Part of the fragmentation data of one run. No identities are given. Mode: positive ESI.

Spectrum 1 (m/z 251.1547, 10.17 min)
strong (>30%): 228.140 219.134 205.116
medium (5-30%): 240.934 240.151 237.140 235.128 233.148 232.933 230.002 229.151 228.110 219.785 217.097 214.917 207.935 201.164 193.187 193.084 188.046 178.121 174.119 166.942 157.014 153.042 135.082 128.985 110.974

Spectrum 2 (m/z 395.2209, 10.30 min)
strong (>30%): 395.221
medium (5-30%): 367.223 365.178 363.190 340.212 339.155 332.659 314.140 294.120 293.109 225.026 179.115 156.089
weak (<5%): 393.369 393.210 357.829 354.173 348.875 339.216 312.165 308.902 298.153 267.105 247.103 239.043 225.083 202.063 201.048

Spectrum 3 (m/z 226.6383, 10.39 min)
strong (>30%): 225.134 224.130 221.153 217.156 215.129 214.070 213.056 212.154 187.078 187.042 184.985 179.024 175.045 161.968 110.978 103.122
medium (5-30%): 225.106 223.039 220.898 206.123 204.961 201.059 185.059 184.883 173.050 158.962 95.087 90.978

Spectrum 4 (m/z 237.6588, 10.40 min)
strong (>30%): 226.151 217.145 208.140 167.022 131.006
medium (5-30%): 236.135 236.063 227.152 227.029 217.247 190.061 174.987 169.030 149.009 137.067 134.104 111.116 109.099 98.102 97.098 95.085
weak (<5%): 137.110

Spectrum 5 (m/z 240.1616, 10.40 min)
strong (>30%): 226.152 217.144 149.011 131.001
medium (5-30%): 235.160 227.153 222.081 217.844 217.103 208.142 167.019 160.136 159.933 123.116 112.989 85.095 83.083
weak (<5%): 227.239 219.134 193.196 169.027 150.021 141.985 137.015 111.114 109.103 97.098 79.054

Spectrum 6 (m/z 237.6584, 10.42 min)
strong (>30%): 226.152 217.145 167.020 149.013 131.000
medium (5-30%): 236.133 223.981 208.142 199.131 195.188 192.770 190.041 187.011 177.087 132.002 99.979 83.088

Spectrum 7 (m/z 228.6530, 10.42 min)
strong (>30%): 217.144 214.060 213.051 175.038 159.971 149.049
medium (5-30%): 223.811 217.173 214.028 211.074 205.989 204.966 201.093 199.064 195.093 189.051 187.036 185.059 173.999 173.064 163.149 149.010 145.063 131.005 130.970 128.059 97.090 80.057

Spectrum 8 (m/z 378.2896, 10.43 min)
strong (>30%): 378.292
medium (5-30%): 359.315 359.245 341.302 341.238 267.272 245.161 131.003 112.026
weak (<5%): 376.333 360.264 324.238 316.038 313.140 285.279 268.270 257.076 254.166 231.111 226.156 224.906 223.044 149.013 123.116 121.024 113.035 109.098 85.101

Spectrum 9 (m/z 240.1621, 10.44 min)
strong (>30%): 226.150 217.148 208.145 167.022 149.010 131.000
medium (5-30%): 228.160 226.118 222.843 218.152 217.885 217.222 217.105 213.758 209.142 189.044 185.029 183.834 178.980 178.118 167.799 165.851 153.955 148.975 145.067 133.086 110.102 95.085

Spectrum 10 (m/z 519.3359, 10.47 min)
strong (>30%): 252.174
medium (5-30%): 519.341 500.308 293.683 266.159 253.178 252.121 197.114 196.111
weak (<5%): 517.323 509.987 503.347 489.692 471.269 434.272 416.221 415.236 360.659 282.147 270.172 268.172 239.761 196.944 184.113 183.103 181.092 170.095 162.913

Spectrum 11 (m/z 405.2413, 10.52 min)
strong (>30%): 405.243 243.103
medium (5-30%): 244.106 227.068
weak (<5%): 403.729 367.871 356.910 354.669 353.130 321.146 320.895 315.000 249.194 241.910 229.087 229.043 228.070 226.992 225.092 222.958 218.928 216.884 197.053 191.958 185.063 174.065 156.086 153.069

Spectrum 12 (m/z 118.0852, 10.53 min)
strong (>30%): 118.084
medium (5-30%): 118.109 117.972 117.951 116.971

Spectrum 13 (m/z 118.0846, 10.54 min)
strong (>30%): 118.085
weak (<5%): 107.020

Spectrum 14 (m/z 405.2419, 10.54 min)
strong (>30%): 405.241 243.100
medium (5-30%): 211.075 197.063
weak (<5%): 403.208 386.887 366.666 338.848 318.177 316.369 314.679 309.092 297.941 284.137 281.109 274.103 272.122 245.106 244.099 234.937 228.073 227.066 215.080 213.051 185.090 185.051 172.091 157.086

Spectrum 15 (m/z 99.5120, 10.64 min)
strong (>30%): 97.026 97.009 88.009
medium (5-30%): 74.934

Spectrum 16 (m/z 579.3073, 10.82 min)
strong (>30%): 579.310
medium (5-30%): 265.085 147.044
weak (<5%): 577.263 576.415 572.355 557.210 539.933 539.238 535.747 518.304 510.732 481.292 463.390 451.132 444.895 425.333 425.171 411.189 405.072 402.286 381.208 345.208 314.974 310.105 277.790 269.166 197.075

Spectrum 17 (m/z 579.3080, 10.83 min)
strong (>30%): 579.309
medium (5-30%): 344.827 338.229 265.080 167.055 121.024
weak (<5%): 557.182 541.311 524.884 459.769 415.784 408.880 391.078 387.173 387.071 354.149 349.227 339.265 336.989 323.108 322.849 309.895 283.994 266.033 254.101 219.006 203.036 181.090

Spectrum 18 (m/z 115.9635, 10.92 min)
strong (>30%): 115.964
medium (5-30%): 92.947

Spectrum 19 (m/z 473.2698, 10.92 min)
strong (>30%): 473.271 313.143 259.094
medium (5-30%): 471.331 417.203 407.797 315.149 314.144 285.155 271.093 258.081 257.079 215.036 203.038 194.942 191.088 171.993 171.115 161.129 161.061 160.121 123.115 122.110
weak (<5%): 374.148 323.201 319.295 257.046 227.073

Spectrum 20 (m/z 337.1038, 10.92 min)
strong (>30%): 337.103
medium (5-30%): 323.676 321.288 316.217 313.853 310.848 308.906 303.993 280.068 277.085 270.848 245.084 241.961 240.002 223.072 175.147 174.997
weak (<5%): 290.890 241.919

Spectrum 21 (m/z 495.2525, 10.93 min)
strong (>30%): 495.253
medium (5-30%): 492.891 489.137 387.256 336.125 335.127 161.024
weak (<5%): 493.542 493.306 488.823 486.106 453.829 431.829 406.253 364.789 337.129 305.113 300.871 267.089 265.056 256.988 253.884 229.083 226.812 220.111 213.168 169.046 83.085

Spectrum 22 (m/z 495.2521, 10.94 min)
strong (>30%): 495.248 335.127
medium (5-30%): 400.842 336.131
weak (<5%): 493.366 489.269 487.994 482.345 475.656 451.848 450.753 448.744 433.316 429.258 405.668 353.145 336.681 336.098 335.046 331.218 298.897 250.249 216.968 212.841 211.111 196.112 161.971 83.089

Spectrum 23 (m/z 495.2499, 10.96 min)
strong (>30%): 495.248 336.127
medium (5-30%): 470.793 467.838 450.964 449.995 447.976 440.389 438.942 432.731 432.515 424.073 407.708 405.264 389.837 353.051 335.124 284.758 284.140 250.150 241.178 228.931 217.961 216.967 206.009 126.103 105.066
weak (<5%): 219.976

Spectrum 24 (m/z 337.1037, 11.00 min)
strong (>30%): 337.102
medium (5-30%): 335.310 335.108 313.866 306.899 306.876 296.907 296.328 295.182 292.845 174.856

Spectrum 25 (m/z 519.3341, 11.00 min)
strong (>30%): 252.175
medium (5-30%): 519.327 505.724 447.284 416.978 253.175 250.153 246.113 208.113 196.111 192.915 182.094
weak (<5%): 498.115 483.905 419.111 418.262 332.276 305.930 288.143 269.056 252.265 248.950 206.091 195.115 185.008 180.082 174.989 140.083

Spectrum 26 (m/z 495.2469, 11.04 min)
strong (>30%): 495.250 336.128 335.126
medium (5-30%): 492.142 474.998 454.782 453.803 451.335 433.363 383.243 366.724 363.895 339.109 335.273 328.710 316.829 305.109 301.210 300.888 282.783 274.893 259.977 244.906 229.083 199.153 181.119 125.030 115.087

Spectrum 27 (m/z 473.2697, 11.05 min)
strong (>30%): 473.267 313.142
medium (5-30%): 471.251 417.205 314.138 271.098 259.095 258.083 257.082 243.104 229.086 217.052 215.033 203.032 161.129 120.023
weak (<5%): 471.323 418.205 349.160 313.087 285.156 242.055 237.153 227.178 215.066 162.140 160.907 144.092

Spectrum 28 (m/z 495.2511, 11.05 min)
strong (>30%): 495.253 335.125
medium (5-30%): 336.126
weak (<5%): 474.194 450.272 449.277 446.681 441.206 430.978 430.919 417.045 403.150 392.145 376.163 371.154 360.238 353.143 341.242 335.087 334.992 304.901 275.088 274.166 273.063 251.148 250.155 242.915 199.127

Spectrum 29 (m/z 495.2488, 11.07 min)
strong (>30%): 495.254 335.128
medium (5-30%): 493.361 489.200 486.020 482.788 471.170 451.271 427.283 378.826 370.245 360.350 351.133 341.231 340.137 339.784 314.097 312.132 295.965 265.083 247.090 243.122 226.068 205.054 180.084 164.078 158.967 155.011

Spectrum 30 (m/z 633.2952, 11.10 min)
strong (>30%): 633.296 587.253 338.102 310.109
medium (5-30%): 588.257 340.115 339.102 311.108 310.072 250.162 248.140 234.130
weak (<5%): 589.259 504.198 503.227 390.169 390.129 324.123 297.103 296.090 280.056 272.053 268.062 251.159 249.150 235.134 221.117 209.127

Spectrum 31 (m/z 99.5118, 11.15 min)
strong (>30%): 97.007
medium (5-30%): 98.005 83.084 79.019

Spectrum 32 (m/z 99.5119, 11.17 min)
strong (>30%): 97.009
medium (5-30%): 98.009 97.027 88.009

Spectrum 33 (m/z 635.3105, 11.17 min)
strong (>30%): 635.309 633.297 589.269 338.102 310.106
medium (5-30%): 633.145 591.278 590.267 588.252 587.254 340.118 339.108 311.110 284.053 252.174 250.158 196.112
weak (<5%): 390.129 364.157 325.093 324.093 298.067 280.060 268.054 253.187 251.161 248.142 233.119

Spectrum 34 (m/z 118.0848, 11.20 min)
strong (>30%): 118.085
medium (5-30%): 96.933 94.944 76.929 76.042
weak (<5%): 115.963

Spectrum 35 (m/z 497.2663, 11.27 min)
strong (>30%): 497.268
medium (5-30%): 250.158
weak (<5%): 495.254 494.277 484.341 481.321 479.293 473.091 453.749 429.765 426.809 407.690 404.659 387.866 372.203 363.736 342.200 335.120 316.754 282.118 248.150 235.131 234.131 222.126 220.110 219.094 217.086 208.106

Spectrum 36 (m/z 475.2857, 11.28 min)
strong (>30%): 475.283 313.145
medium (5-30%): 420.220 419.226 314.147 281.079 271.096 267.069 259.099 257.081 243.106 215.067 203.035 149.116 120.091 119.084
weak (<5%): 433.385 397.074 367.199 299.144 297.114 293.083 269.075 215.029 162.134 161.117 90.981 81.084

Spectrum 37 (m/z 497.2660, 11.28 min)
strong (>30%): 497.266 250.158
medium (5-30%): 495.576 251.159 235.135 234.129
weak (<5%): 478.011 474.162 449.259 447.699 438.822 436.843 399.063 362.762 357.994 345.151 308.050 284.812 272.131 269.064 250.107 248.728 232.109 226.940 220.116 181.097 142.071 80.950

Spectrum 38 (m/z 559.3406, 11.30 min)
strong (>30%): 542.329 541.331 333.119 321.109 279.098
medium (5-30%): 557.821 543.334 541.277 524.329 523.330 421.331 373.168 359.166 343.130 329.117 315.112 306.114 305.111 280.100 267.104 266.087 251.099 221.101 203.034 196.859 191.087 189.025 95.088

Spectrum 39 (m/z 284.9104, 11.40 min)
strong (>30%): 283.277 279.902 273.191 263.101 261.894 253.167 241.922 228.889 219.051
medium (5-30%): 281.997 263.900 263.877 262.889 262.073 246.899 242.284 241.896 201.125 197.978 196.109 192.915 192.868 189.073 185.070 137.135 117.091 115.963 111.112

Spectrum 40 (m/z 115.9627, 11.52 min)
strong (>30%): 115.963 74.936

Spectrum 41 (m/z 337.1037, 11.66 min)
strong (>30%): 337.107
medium (5-30%): 315.106 313.883 291.069 290.872 258.861 258.165 255.862 254.825 250.971 213.119 210.018 186.984 163.149 159.120

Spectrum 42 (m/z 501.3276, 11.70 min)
strong (>30%): 250.158
medium (5-30%): 501.326 251.161 235.132 234.128 220.111
weak (<5%): 438.251 318.235 285.806 252.169 250.042 236.135 219.109

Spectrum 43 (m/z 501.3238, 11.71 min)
strong (>30%): 250.157
medium (5-30%): 498.952 482.867 457.081 452.716 436.756 398.083 365.135 318.222 260.899 255.205 251.128 235.138 234.125 222.788 192.078 184.884 184.115 172.110 115.962
weak (<5%): 437.376 425.753 344.791 266.151 251.161 226.945 154.862 149.132

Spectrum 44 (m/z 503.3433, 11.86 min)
strong (>30%): 252.173
medium (5-30%): 503.337 416.750 274.163 253.181 226.958 196.111 184.887 181.091 168.076 162.904
weak (<5%): 501.343 440.872 424.725 414.737 392.218 381.242 363.142 348.791 345.812 337.904 320.858 269.203 197.119 188.101 182.896 180.078 177.050

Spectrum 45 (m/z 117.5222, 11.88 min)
strong (>30%): 94.944
medium (5-30%): 76.932

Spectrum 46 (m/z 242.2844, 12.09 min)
strong (>30%): 242.288
medium (5-30%): 231.883 230.056 220.900 213.061 197.991 192.872 174.104 159.081 143.106 116.975

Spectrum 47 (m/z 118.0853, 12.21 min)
strong (>30%): 118.086
weak (<5%): 76.933

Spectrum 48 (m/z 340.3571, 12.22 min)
strong (>30%): 340.357
medium (5-30%): 338.111 316.887 281.084 201.020 190.911 174.936 162.912 118.053 115.034 102.090

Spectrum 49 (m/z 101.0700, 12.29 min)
strong (>30%): 101.070
medium (5-30%): 98.008

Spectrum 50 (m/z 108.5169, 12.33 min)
strong (>30%): 108.515 98.014 86.506
medium (5-30%): 99.510

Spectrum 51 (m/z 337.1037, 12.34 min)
strong (>30%): 337.105
medium (5-30%): 335.224 315.028 292.220 277.948 270.852 268.847 262.835 261.213 256.988 252.909 242.847 242.120 240.917 190.903 184.886 106.059

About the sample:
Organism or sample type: Citrus sinensis
Mass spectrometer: maXis 4G
Preparation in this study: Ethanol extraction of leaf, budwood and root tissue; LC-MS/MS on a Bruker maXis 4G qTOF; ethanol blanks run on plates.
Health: Survivor
Disease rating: 2
Genotype: rootstock Swingle
Material: Roots
Setting: orchard grove
Extract: ethanol
Strain: Hamlin scion
Title: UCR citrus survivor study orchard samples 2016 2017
